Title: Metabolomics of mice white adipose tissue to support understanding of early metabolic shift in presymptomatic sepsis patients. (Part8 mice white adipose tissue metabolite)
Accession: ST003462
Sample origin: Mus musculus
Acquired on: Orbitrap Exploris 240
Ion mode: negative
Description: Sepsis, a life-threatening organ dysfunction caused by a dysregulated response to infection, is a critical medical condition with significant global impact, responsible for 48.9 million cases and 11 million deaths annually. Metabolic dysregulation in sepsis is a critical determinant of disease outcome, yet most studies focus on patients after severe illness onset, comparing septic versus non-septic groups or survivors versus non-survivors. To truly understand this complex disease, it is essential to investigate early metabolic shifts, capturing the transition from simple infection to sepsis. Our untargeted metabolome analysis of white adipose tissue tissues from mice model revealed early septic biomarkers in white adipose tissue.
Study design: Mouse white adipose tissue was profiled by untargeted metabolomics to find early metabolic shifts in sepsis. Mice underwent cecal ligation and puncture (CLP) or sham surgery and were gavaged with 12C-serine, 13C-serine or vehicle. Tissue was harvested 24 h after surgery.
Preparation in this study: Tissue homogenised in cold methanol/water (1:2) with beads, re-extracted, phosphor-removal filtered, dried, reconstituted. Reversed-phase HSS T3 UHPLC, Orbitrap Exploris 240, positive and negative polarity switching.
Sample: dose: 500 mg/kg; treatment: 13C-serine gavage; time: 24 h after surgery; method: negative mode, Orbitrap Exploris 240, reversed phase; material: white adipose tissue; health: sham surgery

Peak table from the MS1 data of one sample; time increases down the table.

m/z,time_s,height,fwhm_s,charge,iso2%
199.887,526,5.3e4,66,-,-
147.947,526,3.9e4,5,-,-
570.211,527,7.1e4,6,-,-
380.922,527,3.6e4,4,-,-
559.176,527,1.8e5,6,-,-
255.929,527,1.3e5,8,-,-
376.891,527,1.2e5,7,-,-
755.180,527,7.0e4,5,-,-
647.206,528,1.8e5,5,-,-
565.239,528,1.8e5,5,1,-
833.540,528,1.5e5,3,-,-
936.518,528,1.2e5,3,-,-
353.200,528,1.0e5,4,-,-
761.198,528,1.0e5,6,-,-
146.966,528,9.1e4,17,-,-
615.195,528,8.8e4,5,-,-
455.313,528,8.3e4,3,-,-
298.157,528,8.0e4,5,-,-
679.143,528,5.2e4,5,-,-
494.229,529,1.8e5,3,-,-
469.264,529,1.7e5,5,-,-
715.201,529,1.7e5,5,1,-
157.931,529,1.7e5,6,-,-
530.205,529,1.4e5,3,-,-
551.197,529,1.4e5,5,-,-
945.523,529,1.3e5,3,-,-
113.989,529,1.3e5,7,-,-
677.461,529,1.3e5,3,-,-
572.147,529,1.3e5,4,-,-
751.513,529,1.2e5,3,-,-
143.952,529,1.2e5,10,-,-
574.226,529,1.1e5,4,-,-
944.517,529,1.1e5,3,-,-
562.181,529,1.0e5,4,-,-
518.308,529,1.0e5,3,-,-
248.922,529,1.0e5,4,-,-
554.196,529,1.0e5,3,-,-
569.307,529,9.8e4,4,-,-
203.074,529,9.6e4,5,-,-
509.205,529,9.5e4,3,-,-
509.235,529,9.5e4,4,-,-
555.196,529,9.4e4,4,-,-
102.934,529,8.7e4,12,-,-
114.329,529,8.3e4,3,-,-
186.934,529,8.3e4,5,-,-
503.199,529,8.2e4,3,-,-
293.179,529,8.2e4,4,-,-
118.993,529,7.3e4,8,-,-
649.131,529,7.2e4,5,-,-
501.275,529,7.0e4,4,-,-
564.197,529,7.0e4,3,-,-
131.944,529,6.3e4,6,-,-
101.981,529,5.1e4,16,-,-
527.275,529,1.7e5,6,1,-
561.232,529,1.5e5,4,-,-
687.194,529,1.4e5,4,-,-
136.863,529,1.3e5,8,-,-
300.920,529,1.2e5,8,-,-
574.145,529,1.1e5,5,-,-
185.947,529,9.3e4,8,-,-
935.511,529,8.8e4,3,-,-
669.161,529,8.1e4,5,-,-
141.936,529,5.9e4,11,-,-
655.166,529,5.5e4,5,-,-
692.204,530,1.2e5,5,-,-
647.132,530,1.1e5,5,-,-
793.136,530,9.5e4,6,-,-
393.250,530,9.5e4,3,-,-
217.952,530,8.1e4,7,-,-
611.155,530,7.6e4,5,-,-
677.238,530,7.5e4,5,-,-
455.188,531,1.3e5,4,-,-
683.255,531,7.6e4,5,-,-
542.247,531,6.5e4,2,-,-
573.218,531,6.3e4,2,-,-
569.206,531,1.7e5,3,-,-
436.132,531,1.2e5,3,-,-
446.162,531,1.2e5,3,-,-
394.152,531,1.2e5,3,-,-
445.149,531,1.0e5,3,-,-
308.864,531,4.8e4,18,-,-
297.925,531,4.3e4,26,-,-
377.162,532,9.0e4,3,-,-
204.897,532,3.6e4,10,-,-
624.755,532,3.2e4,4,-,-
538.826,533,3.9e4,9,-,-
223.951,533,3.9e4,5,-,-
233.890,533,3.8e4,3,-,-
556.720,533,3.7e4,12,-,-
390.871,533,3.4e4,7,-,-
202.929,533,3.3e4,7,-,-
257.919,533,4.1e4,7,-,-
544.818,533,3.8e4,33,-,-
598.854,534,5.0e4,33,-,-
266.896,534,4.2e4,14,-,-
251.938,534,3.7e4,10,-,-
417.849,534,3.6e4,14,-,-
654.805,534,3.1e4,5,-,-
302.874,535,4.1e4,26,-,-
497.849,535,3.8e4,12,-,-
